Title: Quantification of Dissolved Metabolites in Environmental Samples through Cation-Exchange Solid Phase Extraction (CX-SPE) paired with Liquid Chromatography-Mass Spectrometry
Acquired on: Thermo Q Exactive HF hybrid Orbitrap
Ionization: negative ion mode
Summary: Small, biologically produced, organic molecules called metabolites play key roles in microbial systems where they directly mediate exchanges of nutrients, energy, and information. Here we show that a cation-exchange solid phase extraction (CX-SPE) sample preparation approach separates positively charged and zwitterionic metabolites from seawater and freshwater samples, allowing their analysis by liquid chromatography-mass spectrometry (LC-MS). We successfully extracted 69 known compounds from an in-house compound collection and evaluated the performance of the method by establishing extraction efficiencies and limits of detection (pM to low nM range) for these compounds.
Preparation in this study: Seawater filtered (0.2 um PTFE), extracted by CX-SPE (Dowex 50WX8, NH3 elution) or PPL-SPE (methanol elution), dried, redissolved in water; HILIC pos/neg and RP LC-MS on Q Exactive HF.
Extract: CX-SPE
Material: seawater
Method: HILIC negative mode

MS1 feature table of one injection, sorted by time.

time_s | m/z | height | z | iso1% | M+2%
390 | 156.066 | 7.7e4 | - | - | -
390 | 227.132 | 5.6e4 | - | - | -
390 | 157.011 | 4.8e4 | - | - | -
390 | 95.060 | 4.7e4 | - | - | -
391 | 167.053 | 1.2e5 | - | - | -
391 | 61.004 | 8.9e4 | - | - | -
391 | 176.082 | 4.5e4 | - | - | -
391 | 164.046 | 4.4e4 | - | - | -
391 | 193.073 | 3.9e4 | - | - | -
391 | 140.046 | 3.5e4 | - | - | -
392 | 152.002 | 4.7e4 | - | - | -
392 | 503.208 | 4.3e4 | - | - | -
393 | 229.063 | 7.6e4 | - | - | -
393 | 172.142 | 4.7e4 | - | - | -
393 | 386.183 | 4.2e4 | - | - | -
393 | 152.035 | 3.8e4 | - | - | -
394 | 215.083 | 4.0e4 | - | - | -
395 | 412.094 | 3.6e4 | - | - | -
395 | 94.997 | 3.5e4 | - | - | -
395 | 79.956 | 2.3e5 | - | - | -
395 | 167.053 | 1.2e5 | - | - | -
395 | 61.011 | 3.7e4 | - | - | -
396 | 61.001 | 2.3e5 | - | - | -
396 | 175.062 | 1.4e5 | - | - | -
396 | 201.077 | 9.3e4 | - | - | -
396 | 108.019 | 8.9e4 | - | - | -
396 | 389.047 | 7.0e4 | - | - | -
396 | 136.040 | 5.2e4 | - | - | -
396 | 211.074 | 4.1e4 | - | - | -
396 | 243.100 | 3.8e4 | - | - | -
396 | 118.029 | 3.6e4 | - | - | -
397 | 221.984 | 2.5e5 | - | - | -
397 | 411.091 | 1.9e5 | - | - | -
397 | 201.001 | 8.1e4 | - | - | -
397 | 261.977 | 7.3e4 | - | - | -
397 | 304.203 | 3.5e4 | - | - | -
398 | 61.116 | 1.5e5 | - | - | -
398 | 119.034 | 1.1e5 | - | - | -
398 | 373.968 | 8.8e4 | - | - | -
399 | 167.836 | 5.1e4 | - | - | -
400 | 61.027 | 7.7e4 | - | - | -
400 | 61.017 | 5.8e4 | - | - | -
400 | 100.960 | 5.1e4 | - | - | -
401 | 79.956 | 2.3e5 | - | - | -
401 | 420.171 | 6.6e4 | - | - | -
401 | 284.981 | 5.2e4 | - | - | -
401 | 170.101 | 5.1e4 | - | - | -
401 | 181.062 | 3.7e4 | - | - | -
402 | 122.035 | 2.7e5 | - | - | -
402 | 119.024 | 1.1e5 | - | - | -
402 | 164.082 | 9.2e4 | - | - | -
402 | 133.040 | 9.0e4 | - | - | -
402 | 115.029 | 7.2e4 | - | - | -
402 | 170.082 | 6.0e4 | - | - | -
402 | 215.093 | 5.5e4 | - | - | -
402 | 240.089 | 5.2e4 | - | - | -
402 | 92.032 | 4.3e4 | - | - | -
403 | 191.009 | 5.9e4 | - | - | -
404 | 119.060 | 1.1e5 | - | - | -
404 | 161.083 | 1.1e5 | - | - | -
404 | 210.078 | 1.1e5 | - | - | -
404 | 183.067 | 1.1e5 | - | - | -
404 | 174.078 | 1.0e5 | - | - | -
404 | 158.072 | 8.1e4 | - | - | -
404 | 239.106 | 7.6e4 | - | - | -
404 | 158.046 | 7.4e4 | - | - | -
404 | 188.093 | 7.4e4 | - | - | -
404 | 227.105 | 6.3e4 | - | - | -
404 | 228.089 | 6.3e4 | - | - | -
404 | 204.089 | 6.0e4 | - | - | -
404 | 203.093 | 5.9e4 | - | - | -
404 | 108.039 | 5.9e4 | - | - | -
404 | 199.062 | 5.4e4 | - | - | -
404 | 237.090 | 5.3e4 | - | - | -
404 | 142.040 | 4.8e4 | - | - | -
404 | 134.059 | 4.4e4 | - | - | -
404 | 201.089 | 4.3e4 | - | - | -
404 | 193.073 | 4.3e4 | - | - | -
404 | 188.057 | 4.2e4 | - | - | -
404 | 151.051 | 4.2e4 | - | - | -
404 | 247.061 | 4.0e4 | - | - | -
404 | 149.083 | 4.0e4 | - | - | -
405 | 147.067 | 2.7e5 | - | - | -
405 | 159.067 | 2.6e5 | - | - | -
405 | 186.078 | 2.4e5 | - | - | -
405 | 110.035 | 2.1e5 | - | - | -
405 | 150.067 | 2.1e5 | - | - | -
405 | 175.062 | 1.7e5 | - | - | -
405 | 144.056 | 1.6e5 | - | - | -
405 | 177.078 | 1.6e5 | - | - | -
405 | 172.062 | 1.6e5 | - | - | -
405 | 135.067 | 1.6e5 | - | - | -
405 | 146.072 | 1.5e5 | - | - | -
405 | 173.083 | 1.5e5 | - | - | -
405 | 162.067 | 1.4e5 | - | - | -
405 | 90.009 | 1.4e5 | - | - | -
405 | 198.078 | 1.4e5 | - | - | -
405 | 162.078 | 1.3e5 | - | - | -
405 | 216.089 | 1.0e5 | - | - | -
405 | 188.004 | 1.0e5 | - | - | -
405 | 89.013 | 1.0e5 | - | - | -
405 | 160.051 | 9.2e4 | - | - | -
405 | 146.035 | 8.0e4 | - | - | -
405 | 164.046 | 5.9e4 | - | - | -
405 | 174.067 | 5.7e4 | - | - | -
405 | 191.057 | 5.4e4 | - | - | -
405 | 98.035 | 5.4e4 | - | - | -
405 | 242.105 | 4.9e4 | - | - | -
405 | 199.073 | 4.8e4 | - | - | -
405 | 200.057 | 4.7e4 | - | - | -
405 | 258.044 | 3.8e4 | - | - | -
406 | 185.045 | 6.3e4 | - | - | -
406 | 123.019 | 4.9e4 | - | - | -
406 | 84.027 | 4.5e4 | - | - | -
406 | 328.156 | 3.7e4 | - | - | -
408 | 131.009 | 1.2e5 | - | - | -
408 | 143.071 | 5.5e4 | - | - | -
409 | 135.030 | 1.8e5 | - | - | -
409 | 110.939 | 3.8e4 | - | - | -
409 | 632.258 | 3.6e4 | - | - | -
410 | 161.045 | 1.9e5 | - | - | -
410 | 130.087 | 1.7e5 | - | - | -
410 | 141.001 | 1.2e5 | - | - | -
410 | 122.975 | 9.7e4 | - | - | -
410 | 125.899 | 4.9e4 | - | - | -
410 | 178.054 | 4.8e4 | - | - | -
410 | 107.060 | 4.1e4 | - | - | -
411 | 61.116 | 1.4e5 | - | - | -
411 | 225.077 | 3.5e4 | - | - | -
412 | 100.985 | 2.8e5 | - | - | -
412 | 76.987 | 6.5e4 | - | - | -
412 | 215.129 | 4.8e4 | - | - | -
412 | 116.034 | 3.7e4 | - | - | -
413 | 66.009 | 1.8e5 | - | - | -
413 | 189.078 | 1.4e5 | - | - | -
413 | 123.067 | 1.3e5 | - | - | -
413 | 149.046 | 1.1e5 | - | - | -
413 | 108.019 | 1.1e5 | - | - | -
413 | 160.062 | 6.4e4 | - | - | -
413 | 203.093 | 4.7e4 | - | - | -
413 | 108.044 | 4.3e4 | - | - | -
413 | 211.074 | 4.1e4 | - | - | -
413 | 150.030 | 3.9e4 | - | - | -
414 | 130.040 | 2.8e5 | - | - | -
414 | 136.051 | 2.8e5 | - | - | -
414 | 61.996 | 2.7e5 | - | - | -
414 | 177.078 | 1.3e5 | - | - | -
414 | 202.073 | 9.9e4 | - | - | -
414 | 121.040 | 9.7e4 | - | - | -
414 | 200.094 | 8.2e4 | - | - | -
414 | 117.045 | 4.5e4 | - | - | -
414 | 326.188 | 4.5e4 | - | - | -
414 | 199.073 | 3.9e4 | - | - | -
415 | 94.962 | 4.8e4 | - | - | -
415 | 195.052 | 4.6e4 | - | - | -
415 | 152.035 | 4.5e4 | - | - | -
415 | 79.029 | 4.0e4 | - | - | -
415 | 151.051 | 3.8e4 | - | - | -
416 | 197.999 | 1.1e5 | - | - | -
416 | 162.030 | 5.3e4 | - | - | -
416 | 94.997 | 4.7e4 | - | - | -
416 | 265.157 | 4.2e4 | - | - | -
417 | 114.935 | 2.8e5 | - | - | -
418 | 79.956 | 2.2e5 | - | - | -
418 | 204.089 | 4.8e4 | - | - | -
418 | 95.984 | 4.6e4 | - | - | -
418 | 88.987 | 3.5e4 | - | - | -
419 | 122.035 | 1.7e5 | - | - | -
419 | 61.116 | 1.4e5 | - | - | -
419 | 114.019 | 1.1e5 | - | - | -
419 | 134.864 | 6.0e4 | - | - | -
419 | 78.973 | 4.0e4 | - | - | -
420 | 138.030 | 5.4e4 | - | - | -
420 | 104.024 | 5.3e4 | - | - | -
420 | 99.044 | 3.9e4 | - | - | -
422 | 166.014 | 3.9e4 | - | - | -
423 | 129.038 | 5.8e4 | - | - | -
423 | 139.975 | 3.8e4 | - | - | -
426 | 103.039 | 1.5e5 | - | - | -
426 | 61.002 | 1.3e5 | - | - | -
426 | 227.128 | 6.4e4 | - | - | -
426 | 326.188 | 4.3e4 | - | - | -
426 | 146.045 | 3.9e4 | - | - | -
427 | 378.146 | 6.6e4 | - | - | -
427 | 99.008 | 3.6e4 | - | - | -
428 | 61.996 | 2.9e5 | - | - | -
428 | 214.018 | 2.2e5 | - | - | -
428 | 167.053 | 1.5e5 | - | - | -
430 | 122.967 | 1.5e5 | - | - | -
430 | 419.187 | 4.4e4 | - | - | -
430 | 95.060 | 3.7e4 | - | - | -
431 | 228.070 | 5.2e4 | - | - | -
432 | 79.956 | 2.0e5 | - | - | -
432 | 200.173 | 4.6e4 | - | - | -
433 | 61.003 | 6.8e4 | - | - | -
433 | 199.098 | 5.5e4 | - | - | -
434 | 135.067 | 1.4e5 | - | - | -
434 | 124.991 | 5.0e4 | - | - | -
434 | 158.072 | 3.9e4 | - | - | -
434 | 312.173 | 3.9e4 | - | - | -
435 | 61.027 | 7.5e4 | - | - | -
435 | 157.086 | 4.7e4 | - | - | -
436 | 131.083 | 1.8e5 | - | - | -
436 | 144.066 | 8.6e4 | - | - | -
436 | 113.023 | 3.5e4 | - | - | -
436 | 90.970 | 3.5e4 | - | - | -
437 | 133.051 | 2.0e5 | - | - | -
437 | 146.965 | 1.1e5 | - | - | -
437 | 183.067 | 5.4e4 | - | - | -
437 | 89.013 | 5.4e4 | - | - | -
437 | 203.093 | 4.3e4 | - | - | -
437 | 110.939 | 3.6e4 | - | - | -
437 | 165.981 | 3.6e4 | - | - | -
438 | 355.099 | 1.3e5 | - | - | -
438 | 165.030 | 4.5e4 | - | - | -
439 | 167.053 | 1.3e5 | - | - | -
439 | 123.067 | 7.0e4 | - | - | -
439 | 138.030 | 5.1e4 | - | - | -
439 | 199.062 | 4.7e4 | - | - | -
439 | 147.029 | 4.0e4 | - | - | -
439 | 199.073 | 3.6e4 | - | - | -
440 | 79.956 | 2.0e5 | - | - | -
441 | 61.116 | 1.4e5 | - | - | -
441 | 184.109 | 7.9e4 | - | - | -
441 | 188.057 | 4.5e4 | - | - | -
441 | 228.089 | 4.2e4 | - | - | -
441 | 142.040 | 3.7e4 | - | - | -
441 | 148.062 | 3.7e4 | - | - | -
442 | 193.050 | 8.9e4 | - | - | -
442 | 152.002 | 4.4e4 | - | - | -
442 | 87.019 | 3.7e4 | - | - | -
443 | 162.041 | 5.1e4 | - | - | -
443 | 193.073 | 3.6e4 | - | - | -
444 | 149.060 | 4.9e4 | - | - | -
445 | 115.033 | 5.0e4 | - | - | -
445 | 310.130 | 5.1e4 | - | - | -
446 | 61.116 | 1.6e5 | - | - | -
446 | 94.029 | 1.1e5 | - | - | -
446 | 125.899 | 5.6e4 | - | - | -
447 | 61.996 | 2.9e5 | - | - | -
447 | 123.970 | 2.8e5 | - | - | -
447 | 152.986 | 2.7e5 | - | - | -
447 | 137.024 | 8.6e4 | - | - | -
447 | 310.903 | 4.2e4 | - | - | -
448 | 258.922 | 4.5e4 | - | - | -
449 | 79.956 | 2.5e5 | - | - | -
450 | 93.972 | 7.0e4 | - | - | -
452 | 183.052 | 4.6e4 | - | - | -
453 | 259.936 | 4.2e4 | - | - | -
453 | 116.071 | 3.7e4 | - | - | -
454 | 122.035 | 2.4e5 | - | - | -
454 | 95.024 | 2.1e5 | - | - | -
454 | 65.997 | 2.0e5 | - | - | -
454 | 108.056 | 1.5e5 | - | - | -
454 | 93.020 | 9.2e4 | - | - | -
454 | 202.073 | 8.5e4 | - | - | -
454 | 61.027 | 7.8e4 | - | - | -
454 | 84.019 | 6.6e4 | - | - | -
454 | 69.008 | 6.5e4 | - | - | -
454 | 158.046 | 6.1e4 | - | - | -
454 | 104.024 | 5.4e4 | - | - | -
454 | 84.027 | 5.4e4 | - | - | -
454 | 191.094 | 5.1e4 | - | - | -
454 | 123.019 | 4.7e4 | - | - | -
454 | 151.051 | 4.0e4 | - | - | -
454 | 170.046 | 3.7e4 | - | - | -
455 | 210.060 | 1.9e5 | - | - | -
455 | 78.973 | 4.9e4 | - | - | -
455 | 111.044 | 3.5e4 | - | - | -
456 | 172.000 | 3.9e4 | - | - | -
456 | 162.030 | 3.6e4 | - | - | -
456 | 150.030 | 3.6e4 | - | - | -
456 | 115.050 | 3.6e4 | - | - | -
457 | 141.001 | 1.4e5 | - | - | -
457 | 194.013 | 7.7e4 | - | - | -
458 | 114.935 | 2.4e5 | - | - | -
458 | 194.973 | 6.3e4 | - | - | -
458 | 178.996 | 5.8e4 | - | - | -
458 | 384.080 | 3.6e4 | - | - | -
459 | 203.489 | 4.6e4 | - | - | -
459 | 229.037 | 4.6e4 | - | - | -
459 | 95.060 | 4.8e4 | - | - | -
459 | 395.091 | 4.0e4 | - | - | -
459 | 199.062 | 3.7e4 | - | - | -
459 | 170.027 | 3.5e4 | - | - | -
459 | 312.172 | 3.5e4 | - | - | -
460 | 93.008 | 1.1e5 | - | - | -
460 | 212.132 | 7.8e4 | - | - | -
460 | 257.240 | 4.2e4 | - | - | -
461 | 212.134 | 5.9e4 | - | - | -
461 | 185.154 | 4.4e4 | - | - | -
462 | 184.984 | 6.7e4 | - | - | -
462 | 154.025 | 3.7e4 | - | - | -
463 | 132.029 | 5.0e4 | - | - | -
463 | 107.037 | 5.0e4 | - | - | -
463 | 473.283 | 4.9e4 | - | - | -
463 | 146.045 | 4.8e4 | - | - | -
464 | 167.053 | 1.6e5 | - | - | -
464 | 207.050 | 5.2e4 | - | - | -
464 | 152.035 | 4.3e4 | - | - | -
465 | 250.037 | 2.2e5 | - | - | -
465 | 201.113 | 8.3e4 | - | - | -
465 | 151.062 | 4.9e4 | - | - | -
465 | 173.035 | 3.7e4 | - | - | -
466 | 89.023 | 1.4e5 | - | - | -
466 | 212.017 | 8.9e4 | - | - | -
466 | 184.086 | 4.1e4 | - | - | -
466 | 122.085 | 4.0e4 | - | - | -
466 | 100.052 | 3.9e4 | - | - | -
467 | 204.089 | 5.1e4 | - | - | -
467 | 188.093 | 5.0e4 | - | - | -
467 | 84.027 | 4.6e4 | - | - | -
468 | 119.975 | 3.9e4 | - | - | -
469 | 102.019 | 7.8e4 | - | - | -
469 | 471.943 | 5.9e4 | - | - | -
469 | 108.044 | 3.8e4 | - | - | -
469 | 132.066 | 3.6e4 | - | - | -
470 | 136.991 | 8.6e4 | - | - | -
471 | 134.972 | 5.8e4 | - | - | -
471 | 140.046 | 4.5e4 | - | - | -
471 | 100.960 | 4.1e4 | - | - | -
471 | 377.984 | 3.8e4 | - | - | -
472 | 66.009 | 2.2e5 | - | - | -
472 | 108.019 | 1.3e5 | - | - | -
472 | 121.040 | 1.3e5 | - | - | -
472 | 69.008 | 1.0e5 | - | - | -
472 | 216.089 | 1.0e5 | - | - | -
472 | 160.062 | 5.5e4 | - | - | -
472 | 176.057 | 3.8e4 | - | - | -
472 | 120.019 | 3.8e4 | - | - | -
472 | 379.138 | 3.8e4 | - | - | -
473 | 167.053 | 1.8e5 | - | - | -
473 | 257.940 | 1.1e5 | - | - | -
473 | 281.249 | 6.2e4 | - | - | -
473 | 170.082 | 4.4e4 | - | - | -
474 | 61.027 | 6.4e4 | - | - | -
474 | 125.899 | 5.1e4 | - | - | -
475 | 168.058 | 1.5e5 | - | - | -
475 | 164.035 | 8.8e4 | - | - | -
475 | 259.936 | 4.0e4 | - | - | -
475 | 119.946 | 3.8e4 | - | - | -
475 | 328.156 | 3.8e4 | - | - | -
477 | 140.985 | 8.5e4 | - | - | -
477 | 150.030 | 6.0e4 | - | - | -
477 | 110.043 | 5.5e4 | - | - | -
477 | 138.030 | 5.1e4 | - | - | -
477 | 126.904 | 4.4e4 | - | - | -
477 | 158.126 | 3.6e4 | - | - | -
478 | 166.093 | 3.6e4 | - | - | -
479 | 227.126 | 5.5e4 | - | - | -
479 | 94.997 | 5.0e4 | - | - | -
479 | 139.975 | 3.6e4 | - | - | -
480 | 238.128 | 4.4e4 | - | - | -
481 | 61.004 | 5.1e4 | - | - | -
482 | 234.042 | 3.8e4 | - | - | -
483 | 61.001 | 2.7e5 | - | - | -
484 | 98.035 | 5.3e4 | - | - | -
484 | 61.027 | 5.1e4 | - | - | -
485 | 135.067 | 3.0e5 | - | - | -
485 | 150.067 | 2.5e5 | - | - | -
485 | 179.057 | 2.0e5 | - | - | -
485 | 200.094 | 1.9e5 | - | - | -
485 | 162.067 | 1.7e5 | - | - | -
485 | 161.046 | 1.3e5 | - | - | -
485 | 134.071 | 1.2e5 | - | - | -
485 | 61.036 | 1.0e5 | - | - | -
485 | 133.040 | 1.0e5 | - | - | -
485 | 243.100 | 8.4e4 | - | - | -
485 | 151.062 | 8.2e4 | - | - | -
485 | 99.055 | 8.1e4 | - | - | -
485 | 227.123 | 7.9e4 | - | - | -
485 | 140.046 | 7.2e4 | - | - | -
485 | 155.045 | 6.3e4 | - | - | -
485 | 94.962 | 5.7e4 | - | - | -
485 | 366.036 | 5.5e4 | - | - | -
485 | 126.030 | 5.4e4 | - | - | -
485 | 258.922 | 5.1e4 | - | - | -
485 | 88.987 | 5.0e4 | - | - | -
485 | 139.051 | 5.0e4 | - | - | -
485 | 193.073 | 5.0e4 | - | - | -
485 | 87.019 | 4.7e4 | - | - | -
485 | 287.912 | 4.7e4 | - | - | -
485 | 242.105 | 4.3e4 | - | - | -
485 | 229.072 | 4.1e4 | - | - | -
486 | 157.051 | 3.0e5 | - | - | -
486 | 147.067 | 2.7e5 | - | - | -
486 | 159.067 | 2.6e5 | - | - | -
486 | 107.043 | 2.2e5 | - | - | -
486 | 186.078 | 2.1e5 | - | - | -
486 | 175.062 | 2.1e5 | - | - | -
486 | 173.083 | 2.1e5 | - | - | -
486 | 90.009 | 1.8e5 | - | - | -
486 | 122.035 | 1.8e5 | - | - | -
486 | 189.078 | 1.7e5 | - | - | -
486 | 144.056 | 1.7e5 | - | - | -
486 | 119.024 | 1.6e5 | - | - | -
486 | 146.072 | 1.5e5 | - | - | -
486 | 108.056 | 1.4e5 | - | - | -
486 | 177.078 | 1.4e5 | - | - | -
486 | 201.078 | 1.3e5 | - | - | -
